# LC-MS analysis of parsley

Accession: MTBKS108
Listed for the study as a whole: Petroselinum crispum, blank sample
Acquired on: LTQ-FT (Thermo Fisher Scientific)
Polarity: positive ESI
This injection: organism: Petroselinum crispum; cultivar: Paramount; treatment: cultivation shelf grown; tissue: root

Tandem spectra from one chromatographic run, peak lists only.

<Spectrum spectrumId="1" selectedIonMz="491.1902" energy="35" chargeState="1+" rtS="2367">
<mzs>161.160 162.881 164.094 242.213 289.104 330.204 331.205 363.206 429.276 447.154 455.663 456.949 474.242 475.220</mzs>
<intensities>63 108 63 93 67 399 298 159 76 99 87 125 223 999</intensities>
</Spectrum>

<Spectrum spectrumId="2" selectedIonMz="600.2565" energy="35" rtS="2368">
<mzs>257.223 308.195 386.150 417.312 422.300 435.308 453.337 471.245 489.371 546.401 556.252 564.342 582.257 590.709</mzs>
<intensities>24 130 58 64 32 223 55 128 29 93 102 751 999 46</intensities>
</Spectrum>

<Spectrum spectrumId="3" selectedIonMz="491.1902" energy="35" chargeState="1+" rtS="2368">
<mzs>161.017 163.126 324.188 330.143 331.059 355.197 363.176 364.385 373.322 456.397 457.467 474.553 475.212 483.686</mzs>
<intensities>125 188 79 363 336 84 160 104 80 95 103 272 999 106</intensities>
</Spectrum>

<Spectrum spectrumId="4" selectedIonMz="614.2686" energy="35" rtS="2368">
<mzs>345.034 407.361 425.987 452.200 490.720 497.272 547.457 548.315 569.337 570.557 578.442 591.870 595.278 596.297</mzs>
<intensities>162 366 244 263 180 156 148 192 197 276 347 153 314 999</intensities>
</Spectrum>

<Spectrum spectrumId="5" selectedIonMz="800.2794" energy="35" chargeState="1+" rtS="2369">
<mzs>231.094 319.041 320.142 375.365 393.024 394.047 410.979 411.919 423.028 441.072 459.095 753.664 757.295 782.614</mzs>
<intensities>298 241 295 243 430 182 999 745 398 361 241 207 175 259</intensities>
</Spectrum>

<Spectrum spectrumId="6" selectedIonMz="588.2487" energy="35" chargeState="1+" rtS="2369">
<mzs>306.142 377.216 411.319 412.138 425.175 427.196 441.147 455.395 456.475 497.240 552.468 569.625 570.341 571.129</mzs>
<intensities>352 321 188 174 206 221 391 956 238 211 204 800 999 540</intensities>
</Spectrum>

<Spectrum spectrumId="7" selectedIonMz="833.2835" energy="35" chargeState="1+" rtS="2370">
<mzs>281.960 356.288 628.419 653.286 692.542 703.379 742.754 748.204 751.666 771.401 772.242 814.596 815.690 817.735</mzs>
<intensities>365 917 271 522 506 313 376 999 330 411 270 885 862 446</intensities>
</Spectrum>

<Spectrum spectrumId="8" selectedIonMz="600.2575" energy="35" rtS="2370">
<mzs>308.086 368.226 386.239 417.370 434.440 435.301 453.097 471.160 489.337 546.502 556.253 564.363 582.214 591.149</mzs>
<intensities>215 29 38 38 54 214 48 74 23 97 49 945 999 26</intensities>
</Spectrum>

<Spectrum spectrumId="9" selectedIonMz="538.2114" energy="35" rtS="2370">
<mzs>186.968 254.205 323.281 356.303 358.216 358.893 376.246 405.330 491.954 502.062 519.396 520.283 521.011 528.791</mzs>
<intensities>122 105 110 148 218 240 142 138 112 105 230 999 152 269</intensities>
</Spectrum>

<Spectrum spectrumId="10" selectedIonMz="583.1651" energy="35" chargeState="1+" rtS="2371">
<mzs>332.715 386.434 417.324 420.289 435.363 436.325 453.303 496.652 526.851 546.918 564.307 565.305 568.074 574.492</mzs>
<intensities>136 185 162 156 326 265 301 174 161 315 999 836 208 167</intensities>
</Spectrum>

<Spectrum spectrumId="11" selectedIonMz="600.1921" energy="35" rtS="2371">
<mzs>257.317 274.253 275.277 308.219 386.323 417.296 423.228 435.321 453.267 471.282 546.314 556.320 564.395 582.182</mzs>
<intensities>42 30 25 213 46 45 28 141 81 73 91 45 907 999</intensities>
</Spectrum>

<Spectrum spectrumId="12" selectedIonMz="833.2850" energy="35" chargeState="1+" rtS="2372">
<mzs>341.128 355.130 356.023 489.197 498.290 551.517 558.502 647.850 701.469 704.607 777.523 797.293 814.748 815.511</mzs>
<intensities>327 437 453 495 369 536 696 351 568 360 679 334 999 365</intensities>
</Spectrum>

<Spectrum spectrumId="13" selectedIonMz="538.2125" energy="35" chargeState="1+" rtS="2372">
<mzs>261.154 295.169 341.194 358.737 376.030 380.414 409.235 411.138 501.526 502.279 507.381 519.126 520.201 529.044</mzs>
<intensities>175 268 230 384 307 335 196 473 166 303 153 346 999 169</intensities>
</Spectrum>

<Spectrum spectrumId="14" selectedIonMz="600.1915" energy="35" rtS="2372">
<mzs>275.337 291.006 308.059 368.310 386.270 417.381 435.327 453.260 471.383 546.432 556.344 564.273 581.585 582.345</mzs>
<intensities>37 35 204 28 38 35 225 58 44 102 30 926 138 999</intensities>
</Spectrum>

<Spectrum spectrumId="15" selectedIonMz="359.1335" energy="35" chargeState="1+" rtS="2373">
<mzs>136.959 163.098 175.115 187.123 193.143 235.031 279.107 291.191 311.081 313.074 323.062 329.255 340.701 341.318</mzs>
<intensities>185 95 63 135 87 74 65 123 194 397 188 61 532 999</intensities>
</Spectrum>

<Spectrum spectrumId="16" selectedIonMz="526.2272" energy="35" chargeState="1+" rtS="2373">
<mzs>351.239 352.331 363.242 365.283 366.140 381.064 399.120 442.256 453.256 462.202 487.109 490.879 493.232 510.258</mzs>
<intensities>533 383 351 564 441 334 410 416 684 886 575 477 407 999</intensities>
</Spectrum>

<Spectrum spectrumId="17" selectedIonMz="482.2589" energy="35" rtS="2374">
<mzs>302.087 333.024 341.132 359.177 360.299 361.154 412.842 418.499 446.429 448.480 463.382 464.342 467.742 473.438</mzs>
<intensities>81 54 68 69 51 197 56 75 227 62 240 999 309 118</intensities>
</Spectrum>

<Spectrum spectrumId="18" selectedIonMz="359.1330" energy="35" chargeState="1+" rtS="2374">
<mzs>137.061 151.110 163.082 175.071 179.106 187.077 235.026 291.218 311.151 313.196 323.215 329.043 340.705 341.328</mzs>
<intensities>180 44 94 77 99 115 70 196 231 457 215 128 543 999</intensities>
</Spectrum>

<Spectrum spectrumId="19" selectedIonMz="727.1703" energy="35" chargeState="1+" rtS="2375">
<mzs>317.162 339.066 357.171 425.237 478.053 479.130 551.587 565.276 636.174 669.517 682.477 696.284 699.941 708.326</mzs>
<intensities>473 182 999 144 155 219 173 669 164 230 179 137 143 551</intensities>
</Spectrum>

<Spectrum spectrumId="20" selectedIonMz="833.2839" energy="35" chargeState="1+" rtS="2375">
<mzs>282.087 354.949 356.034 425.902 549.043 579.754 686.062 686.784 692.421 694.461 701.445 760.645 766.556 817.341</mzs>
<intensities>251 337 426 442 311 274 362 325 282 283 250 999 503 260</intensities>
</Spectrum>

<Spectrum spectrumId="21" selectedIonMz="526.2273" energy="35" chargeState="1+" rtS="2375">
<mzs>351.112 352.320 415.201 442.215 446.932 453.234 462.264 463.026 475.029 482.176 487.257 491.293 492.455 510.180</mzs>
<intensities>183 370 999 238 154 378 585 209 278 178 473 158 200 539</intensities>
</Spectrum>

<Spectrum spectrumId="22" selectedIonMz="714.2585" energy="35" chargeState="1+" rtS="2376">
<mzs>311.034 340.990 412.288 580.494 648.269 651.615 668.898 669.593 670.338 678.608 679.225 696.515 698.559 702.630</mzs>
<intensities>173 215 142 124 213 158 173 180 276 575 999 400 209 157</intensities>
</Spectrum>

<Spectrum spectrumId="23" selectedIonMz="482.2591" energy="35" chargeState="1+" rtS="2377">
<mzs>193.133 302.118 333.142 334.808 339.660 359.072 361.011 418.504 428.262 446.426 463.731 464.418 465.334 467.675</mzs>
<intensities>74 100 73 86 69 137 201 135 65 260 259 999 194 177</intensities>
</Spectrum>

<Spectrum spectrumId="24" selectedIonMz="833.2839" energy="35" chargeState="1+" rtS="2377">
<mzs>323.243 356.260 472.251 508.457 573.934 602.447 653.320 660.620 687.138 705.213 789.244 790.380 815.552 816.523</mzs>
<intensities>362 980 559 320 999 574 287 335 320 752 366 496 935 307</intensities>
</Spectrum>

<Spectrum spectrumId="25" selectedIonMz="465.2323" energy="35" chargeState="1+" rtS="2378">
<mzs>153.147 295.120 303.231 314.963 381.304 418.866 421.336 422.347 429.087 446.273 447.208 448.282 453.233 455.738</mzs>
<intensities>180 180 114 134 100 105 190 130 384 618 999 131 106 103</intensities>
</Spectrum>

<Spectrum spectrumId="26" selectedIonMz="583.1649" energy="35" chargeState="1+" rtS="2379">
<mzs>311.056 339.136 402.040 407.285 420.381 421.277 435.855 453.276 456.293 470.367 492.063 547.520 564.221 565.268</mzs>
<intensities>170 194 417 293 434 376 287 296 150 145 178 166 812 999</intensities>
</Spectrum>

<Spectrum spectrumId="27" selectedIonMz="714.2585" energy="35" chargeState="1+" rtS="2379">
<mzs>459.976 473.277 500.749 537.329 538.326 566.339 571.299 625.142 631.882 661.571 669.378 670.286 678.709 695.829</mzs>
<intensities>429 228 242 594 291 312 246 256 238 510 632 790 999 940</intensities>
</Spectrum>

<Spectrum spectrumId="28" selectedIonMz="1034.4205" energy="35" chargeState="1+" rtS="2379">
<mzs>384.254 554.435 573.435 735.223 842.388 858.735 864.769 887.811 901.483 902.629 905.843 986.844 1006.710 1017.148</mzs>
<intensities>246 466 436 338 999 221 510 403 243 285 342 774 414 237</intensities>
</Spectrum>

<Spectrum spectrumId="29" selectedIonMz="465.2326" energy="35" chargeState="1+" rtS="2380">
<mzs>153.136 164.102 220.994 303.280 315.155 326.273 344.373 411.417 421.116 428.257 429.329 437.252 446.478 447.405</mzs>
<intensities>136 63 83 85 65 74 88 109 184 99 260 99 382 999</intensities>
</Spectrum>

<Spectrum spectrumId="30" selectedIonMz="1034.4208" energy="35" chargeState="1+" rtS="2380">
<mzs>398.257 571.957 716.175 724.393 739.858 763.537 768.993 782.078 786.578 830.660 872.235 920.260 1012.067 1017.764</mzs>
<intensities>384 159 212 244 152 145 232 629 251 280 432 275 999 275</intensities>
</Spectrum>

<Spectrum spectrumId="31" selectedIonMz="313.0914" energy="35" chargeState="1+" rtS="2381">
<mzs>151.000 169.080 280.157 281.222 295.132</mzs>
<intensities>999 86 17 26 555</intensities>
</Spectrum>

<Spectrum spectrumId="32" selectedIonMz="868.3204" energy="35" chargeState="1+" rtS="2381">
<mzs>527.514 543.573 658.638 705.561 720.195 734.854 736.174 757.730 770.751 782.367 788.715 820.513 849.697 850.757</mzs>
<intensities>548 891 999 743 586 684 519 747 615 951 595 614 785 664</intensities>
</Spectrum>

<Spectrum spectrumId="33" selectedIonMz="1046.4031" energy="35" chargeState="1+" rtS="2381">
<mzs>317.322 449.755 537.765 708.624 866.532 879.817 883.348 895.086 899.413 972.441 985.640 1002.367 1016.270 1028.651</mzs>
<intensities>258 222 544 310 999 273 319 296 289 301 931 209 329 305</intensities>
</Spectrum>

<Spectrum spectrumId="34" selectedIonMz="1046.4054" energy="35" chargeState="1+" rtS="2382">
<mzs>528.302 537.387 598.660 716.440 800.479 802.348 856.336 866.418 876.467 916.810 981.839 983.908 1027.328 1028.513</mzs>
<intensities>77 211 118 133 178 104 151 483 122 112 999 112 115 260</intensities>
</Spectrum>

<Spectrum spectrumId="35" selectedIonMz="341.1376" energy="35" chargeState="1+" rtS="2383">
<mzs>137.082 161.054 175.034 179.075 187.058 217.163 263.114 279.119 291.157 309.181 310.683 311.305 313.185 323.130</mzs>
<intensities>359 185 154 34 65 79 55 37 294 374 49 247 46 999</intensities>
</Spectrum>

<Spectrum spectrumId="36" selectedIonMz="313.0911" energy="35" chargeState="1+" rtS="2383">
<mzs>150.978 168.988 280.061 281.172 295.106 297.232</mzs>
<intensities>999 78 40 24 518 12</intensities>
</Spectrum>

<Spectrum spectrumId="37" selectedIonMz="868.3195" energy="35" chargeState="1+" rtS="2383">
<mzs>278.307 510.571 522.296 529.580 544.452 563.527 671.487 688.535 692.886 705.565 764.714 794.409 836.409 849.675</mzs>
<intensities>559 604 481 999 555 944 592 783 530 506 565 672 522 826</intensities>
</Spectrum>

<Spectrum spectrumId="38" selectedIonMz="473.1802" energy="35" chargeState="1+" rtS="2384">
<mzs>199.036 217.052 291.225 301.174 311.170 323.239 331.296 341.206 353.258 383.130 425.166 437.202 443.228 455.191</mzs>
<intensities>97 113 117 103 632 999 141 491 105 140 101 220 118 868</intensities>
</Spectrum>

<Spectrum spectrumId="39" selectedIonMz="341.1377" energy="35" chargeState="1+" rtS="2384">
<mzs>137.069 161.028 175.043 178.974 187.090 189.107 217.148 263.117 279.079 291.128 309.120 311.235 313.190 323.141</mzs>
<intensities>365 139 152 33 48 32 86 36 58 265 391 293 39 999</intensities>
</Spectrum>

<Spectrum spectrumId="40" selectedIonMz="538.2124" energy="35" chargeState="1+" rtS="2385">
<mzs>265.309 357.089 358.433 376.388 377.337 403.456 451.502 467.194 475.153 477.308 495.404 520.472 521.458 530.014</mzs>
<intensities>199 213 402 683 278 199 313 232 412 209 202 506 999 442</intensities>
</Spectrum>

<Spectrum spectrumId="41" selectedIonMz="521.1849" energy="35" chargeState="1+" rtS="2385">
<mzs>303.150 341.276 345.237 359.220 366.358 367.021 451.539 474.837 485.221 496.664 501.948 502.601 503.259 511.777</mzs>
<intensities>96 122 284 999 80 55 52 58 52 53 138 137 291 110</intensities>
</Spectrum>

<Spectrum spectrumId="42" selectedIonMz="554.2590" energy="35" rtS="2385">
<mzs>161.038 311.176 323.261 341.114 358.805 378.432 392.350 425.097 443.434 473.304 490.457 491.117 536.280 545.521</mzs>
<intensities>109 951 740 999 215 210 114 187 130 368 167 859 300 160</intensities>
</Spectrum>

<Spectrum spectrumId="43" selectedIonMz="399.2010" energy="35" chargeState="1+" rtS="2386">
<mzs>130.012 242.132 275.115 282.344 291.217 340.329 346.208 353.293 354.228 363.313 369.347 371.405 381.131 390.083</mzs>
<intensities>35 41 39 32 33 73 30 49 36 53 34 38 999 42</intensities>
</Spectrum>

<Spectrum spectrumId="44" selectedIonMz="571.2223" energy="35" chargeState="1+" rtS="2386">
<mzs>179.087 231.091 247.298 308.132 309.157 359.132 377.104 394.813 407.122 424.742 524.641 552.356 553.113 562.535</mzs>
<intensities>274 303 137 939 158 218 999 197 109 204 100 202 808 106</intensities>
</Spectrum>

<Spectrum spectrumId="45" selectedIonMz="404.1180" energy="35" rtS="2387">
<mzs>127.055 231.046 241.159 247.020 248.307 249.045 333.324 338.995 349.960 350.979 358.271 368.839 385.368 394.411</mzs>
<intensities>70 677 59 53 257 999 64 46 48 335 48 112 175 108</intensities>
</Spectrum>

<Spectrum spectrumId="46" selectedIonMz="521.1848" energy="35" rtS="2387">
<mzs>234.062 341.330 345.217 359.175 361.345 366.112 453.553 456.423 463.359 473.149 502.288 503.238 504.220 511.788</mzs>
<intensities>36 91 142 999 29 25 39 35 38 26 71 204 33 50</intensities>
</Spectrum>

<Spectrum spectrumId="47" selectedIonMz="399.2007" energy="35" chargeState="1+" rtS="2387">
<mzs>242.234 282.229 291.266 334.304 334.939 348.070 351.089 355.235 361.204 362.766 380.319 381.207 382.127 389.813</mzs>
<intensities>87 56 129 76 97 41 33 30 53 38 158 999 55 80</intensities>
</Spectrum>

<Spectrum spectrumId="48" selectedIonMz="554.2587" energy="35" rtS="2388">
<mzs>187.043 311.132 323.287 340.943 359.207 373.353 374.310 378.229 468.274 473.368 490.144 491.105 535.234 536.414</mzs>
<intensities>107 441 572 410 160 89 102 181 83 156 98 999 77 235</intensities>
</Spectrum>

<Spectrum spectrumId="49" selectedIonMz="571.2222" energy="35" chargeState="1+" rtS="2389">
<mzs>179.097 231.064 308.097 359.220 377.048 395.217 407.223 424.811 441.276 449.299 534.469 535.496 552.677 553.307</mzs>
<intensities>312 123 876 194 999 310 129 132 143 115 290 135 516 439</intensities>
</Spectrum>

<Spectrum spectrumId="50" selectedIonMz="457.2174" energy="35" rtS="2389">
<mzs>130.053 208.996 249.066 411.193 426.325 438.452 439.249</mzs>
<intensities>19 92 999 128 26 10 19</intensities>
</Spectrum>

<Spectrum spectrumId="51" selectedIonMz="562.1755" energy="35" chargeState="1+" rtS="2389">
<mzs>230.975 249.030 272.968 327.081 345.090 358.955 362.861 377.162 381.003 395.165 412.765 526.441 543.336 544.255</mzs>
<intensities>50 22 21 31 147 86 44 268 51 999 618 21 64 92</intensities>
</Spectrum>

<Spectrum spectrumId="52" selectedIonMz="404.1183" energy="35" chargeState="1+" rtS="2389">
<mzs>230.926 246.930 248.287 248.998 338.795 350.211 351.043 369.082 385.160 385.829 386.714 389.000 394.754 395.370</mzs>
<intensities>273 22 124 394 24 22 130 38 72 100 999 15 19 14</intensities>
</Spectrum>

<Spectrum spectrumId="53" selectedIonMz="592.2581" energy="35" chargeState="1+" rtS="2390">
<mzs>249.181 321.289 339.004 377.205 410.843 412.247 419.269 430.412 436.943 526.663 556.555 573.343 574.353 583.072</mzs>
<intensities>218 192 404 227 185 287 999 300 246 311 245 469 351 169</intensities>
</Spectrum>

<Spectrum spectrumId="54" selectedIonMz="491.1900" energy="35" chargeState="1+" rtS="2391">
<mzs>160.982 163.023 175.146 187.052 217.077 259.089 291.216 311.139 323.194 341.185 425.246 437.314 455.150 473.182</mzs>
<intensities>832 999 154 226 268 122 108 674 956 590 128 119 723 856</intensities>
</Spectrum>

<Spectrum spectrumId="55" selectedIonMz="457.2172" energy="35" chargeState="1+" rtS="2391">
<mzs>130.050 209.114 249.117 411.223 426.367 439.372</mzs>
<intensities>23 41 999 95 35 14</intensities>
</Spectrum>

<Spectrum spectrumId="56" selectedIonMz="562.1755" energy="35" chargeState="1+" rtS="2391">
<mzs>231.033 248.926 327.144 345.156 359.076 363.066 377.072 381.055 395.045 412.810 527.148 543.449 544.358 553.312</mzs>
<intensities>27 16 27 94 52 22 188 45 999 441 18 32 62 16</intensities>
</Spectrum>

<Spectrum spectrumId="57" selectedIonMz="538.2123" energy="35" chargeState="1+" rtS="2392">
<mzs>248.995 335.917 355.149 372.451 373.059 411.094 459.269 475.383 480.570 504.722 521.666 522.372 530.730 531.569</mzs>
<intensities>188 152 277 308 999 225 254 190 204 903 830 990 167 463</intensities>
</Spectrum>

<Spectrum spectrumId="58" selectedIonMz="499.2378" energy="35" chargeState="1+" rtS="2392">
<mzs>142.976 301.242 320.997 335.268 337.073 338.847 355.362 412.269 455.497 462.177 463.297 480.495 481.302 490.403</mzs>
<intensities>51 54 137 232 65 83 52 543 111 60 214 216 999 274</intensities>
</Spectrum>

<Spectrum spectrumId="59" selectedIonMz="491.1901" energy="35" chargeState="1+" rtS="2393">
<mzs>161.006 163.108 175.086 187.092 217.138 291.207 311.188 323.223 341.056 425.261 437.302 455.294 472.270 473.261</mzs>
<intensities>677 999 199 297 228 137 677 614 366 117 129 667 145 786</intensities>
</Spectrum>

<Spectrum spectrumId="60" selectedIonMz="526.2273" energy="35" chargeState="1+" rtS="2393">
<mzs>161.067 311.247 323.122 341.133 357.256 359.157 364.760 365.424 461.264 473.222 489.321 490.350 491.130 508.241</mzs>
<intensities>53 103 63 264 25 49 49 36 35 126 63 160 999 85</intensities>
</Spectrum>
